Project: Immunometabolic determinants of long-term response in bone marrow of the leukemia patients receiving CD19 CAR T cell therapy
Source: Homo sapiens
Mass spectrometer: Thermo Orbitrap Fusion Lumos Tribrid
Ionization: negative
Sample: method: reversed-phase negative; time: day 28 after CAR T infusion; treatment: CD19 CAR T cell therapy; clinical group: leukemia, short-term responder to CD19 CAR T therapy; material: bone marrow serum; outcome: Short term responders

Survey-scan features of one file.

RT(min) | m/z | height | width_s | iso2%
11.53 | 593.025 | 3.7e5 | 5 | -
11.53 | 142.993 | 3.6e5 | 10 | -
11.54 | 238.995 | 5.5e5 | 11 | -
11.54 | 246.982 | 4.9e5 | 90 | -
11.54 | 319.019 | 4.0e5 | 52 | -
11.54 | 285.016 | 3.8e5 | 5 | -
11.54 | 675.046 | 3.8e5 | 5 | -
11.54 | 356.979 | 3.4e5 | 7 | -
11.54 | 802.560 | 3.3e5 | 4 | -
11.54 | 421.030 | 3.1e5 | 4 | -
11.54 | 378.983 | 3.0e5 | 7 | -
11.55 | 188.998 | 5.0e5 | 90 | -
11.55 | 128.997 | 4.1e5 | 9 | -
11.55 | 520.409 | 3.6e5 | 3 | -
11.57 | 286.976 | 5.5e5 | 16 | -
11.59 | 283.109 | 9.6e5 | 3 | -
11.59 | 581.241 | 5.4e5 | 2 | -
11.59 | 647.015 | 3.3e5 | 3 | -
11.60 | 591.048 | 3.7e5 | 10 | -
11.62 | 563.432 | 7.9e5 | 2 | -
11.62 | 537.416 | 4.7e5 | 4 | -
11.62 | 802.560 | 3.7e5 | 9 | -
11.62 | 287.114 | 3.5e5 | 4 | -
11.62 | 467.375 | 3.1e5 | 4 | -
11.62 | 506.990 | 3.1e5 | 5 | -
11.63 | 453.395 | 9.4e5 | 4 | -
11.63 | 475.379 | 8.4e5 | 5 | -
11.63 | 499.379 | 8.4e5 | 3 | -
11.63 | 589.446 | 6.4e5 | 6 | -
11.63 | 461.364 | 5.3e5 | 7 | -
11.63 | 157.051 | 4.5e5 | 17 | -
11.63 | 577.482 | 3.8e5 | 4 | -
11.63 | 271.228 | 3.6e5 | 5 | -
11.63 | 187.061 | 3.6e5 | 4 | -
11.63 | 231.087 | 3.4e5 | 3 | -
11.63 | 613.445 | 3.2e5 | 2 | -
11.64 | 393.278 | 7.2e5 | 3 | -
11.65 | 273.134 | 4.0e5 | 5 | -
11.66 | 557.458 | 8.6e5 | 6 | -
11.66 | 520.409 | 4.9e5 | 3 | -
11.66 | 545.421 | 4.1e5 | 3 | -
11.66 | 243.087 | 3.9e5 | 2 | -
11.66 | 437.364 | 3.7e5 | 5 | -
11.66 | 311.169 | 2.8e5 | 2 | -
11.66 | 605.005 | 2.7e5 | 8 | -
11.67 | 474.286 | 6.8e5 | 7 | -
11.67 | 537.038 | 3.1e5 | 4 | -
11.68 | 569.478 | 8.2e5 | 4 | -
11.68 | 443.034 | 3.3e5 | 4 | -
11.68 | 545.044 | 2.8e5 | 6 | -
11.68 | 521.044 | 2.3e5 | 6 | -
11.69 | 216.989 | 3.0e5 | 4 | -
11.69 | 537.000 | 2.5e5 | 5 | -
11.71 | 322.977 | 4.1e5 | 26 | -
11.71 | 132.991 | 2.7e5 | 34 | -
11.76 | 425.364 | 1.2e6 | 5 | -
11.76 | 545.421 | 4.8e5 | 5 | -
11.76 | 449.044 | 2.9e5 | 3 | -
11.76 | 645.021 | 2.8e5 | 3 | -
11.77 | 395.033 | 2.9e5 | 13 | -
11.78 | 615.461 | 1.2e6 | 15 | -
11.78 | 292.985 | 6.1e5 | 129 | -
11.78 | 306.982 | 3.2e5 | 16 | -
11.78 | 575.054 | 3.1e5 | 12 | -
11.78 | 659.036 | 3.0e5 | 7 | -
11.78 | 416.981 | 2.8e5 | 5 | -
11.78 | 577.483 | 2.6e5 | 5 | -
11.79 | 344.998 | 8.3e5 | 137 | -
11.79 | 280.984 | 7.5e5 | 37 | -
11.79 | 318.982 | 6.7e5 | 78 | -
11.79 | 423.385 | 5.1e5 | 2 | -
11.79 | 344.980 | 5.0e5 | 75 | -
11.79 | 451.380 | 4.8e5 | 4 | -
11.79 | 443.034 | 3.8e5 | 37 | -
11.79 | 212.998 | 3.4e5 | 12 | -
11.79 | 307.019 | 3.3e5 | 21 | -
11.79 | 547.437 | 3.0e5 | 3 | -
11.79 | 375.026 | 3.0e5 | 11 | -
11.79 | 855.595 | 2.6e5 | 14 | -
11.80 | 515.411 | 4.4e5 | 2 | -
11.80 | 609.018 | 3.2e5 | 9 | -
11.83 | 539.432 | 7.7e5 | 5 | -
11.84 | 215.092 | 2.5e5 | 2 | -
11.84 | 503.034 | 2.4e5 | 5 | -
11.86 | 467.374 | 5.3e5 | 2 | -
11.88 | 517.388 | 5.9e5 | 5 | -
11.88 | 593.026 | 3.7e5 | 23 | -
11.89 | 253.010 | 3.2e5 | 26 | -
11.90 | 509.044 | 3.7e5 | 48 | -
11.90 | 671.035 | 3.6e5 | 4 | -
11.90 | 635.016 | 3.3e5 | 5 | -
11.90 | 589.013 | 3.2e5 | 8 | -
11.90 | 208.984 | 3.1e5 | 14 | -
11.90 | 583.021 | 3.1e5 | 8 | -
11.91 | 312.992 | 6.6e5 | 111 | -
11.91 | 569.478 | 3.6e5 | 8 | -
11.91 | 221.004 | 3.3e5 | 33 | -
11.91 | 587.036 | 3.3e5 | 8 | -
11.91 | 641.046 | 3.2e5 | 24 | -
11.91 | 449.043 | 3.2e5 | 20 | -
